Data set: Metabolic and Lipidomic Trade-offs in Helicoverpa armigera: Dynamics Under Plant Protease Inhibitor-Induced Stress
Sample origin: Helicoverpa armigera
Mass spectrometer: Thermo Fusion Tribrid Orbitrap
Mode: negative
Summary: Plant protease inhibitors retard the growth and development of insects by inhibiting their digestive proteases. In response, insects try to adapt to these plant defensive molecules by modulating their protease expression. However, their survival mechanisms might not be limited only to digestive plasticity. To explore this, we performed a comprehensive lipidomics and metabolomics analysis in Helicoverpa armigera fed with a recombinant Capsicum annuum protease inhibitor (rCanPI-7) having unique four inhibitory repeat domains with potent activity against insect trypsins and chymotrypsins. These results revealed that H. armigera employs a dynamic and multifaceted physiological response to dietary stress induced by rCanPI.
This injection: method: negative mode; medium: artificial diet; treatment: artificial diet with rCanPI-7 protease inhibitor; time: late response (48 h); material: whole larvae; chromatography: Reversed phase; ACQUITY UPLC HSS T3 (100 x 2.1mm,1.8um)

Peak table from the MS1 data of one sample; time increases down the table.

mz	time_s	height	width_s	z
1071.435	502	2.0e4	45	-
781.509	502	1.5e4	16	-
1004.451	502	1.2e4	77	-
582.881	503	4.0e4	103	-
504.864	503	1.4e4	36	-
368.890	503	1.2e4	108	-
911.569	505	2.1e4	13	-
807.473	505	1.4e4	20	-
378.919	507	5.7e4	111	-
446.906	507	5.6e4	104	-
1150.454	507	3.1e4	62	-
1167.699	507	2.8e4	12	1
1079.647	507	2.5e4	13	1
308.916	507	2.5e4	104	-
660.455	507	2.4e4	27	-
891.527	507	1.5e4	11	-
599.362	507	1.4e4	14	-
1093.626	507	1.3e4	11	1
377.306	507	1.2e4	11	-
387.115	509	7.1e4	153	-
627.440	509	6.0e4	9	1
666.454	509	4.6e4	9	1
310.931	509	3.8e4	94	-
428.187	509	2.9e4	14	-
789.515	509	2.5e4	21	1
341.109	509	2.5e4	36	-
609.474	509	2.0e4	27	1
654.459	509	1.7e4	7	-
1197.710	509	1.6e4	7	-
240.929	509	1.4e4	92	-
751.447	509	1.3e4	21	-
332.922	509	1.3e4	88	-
465.341	509	1.2e4	16	-
710.486	509	1.2e4	21	-
409.193	509	1.2e4	14	-
563.433	509	1.1e4	97	-
553.448	509	1.1e4	16	-
299.919	509	1.1e4	13	-
807.525	511	4.8e4	11	1
468.897	511	3.5e4	99	-
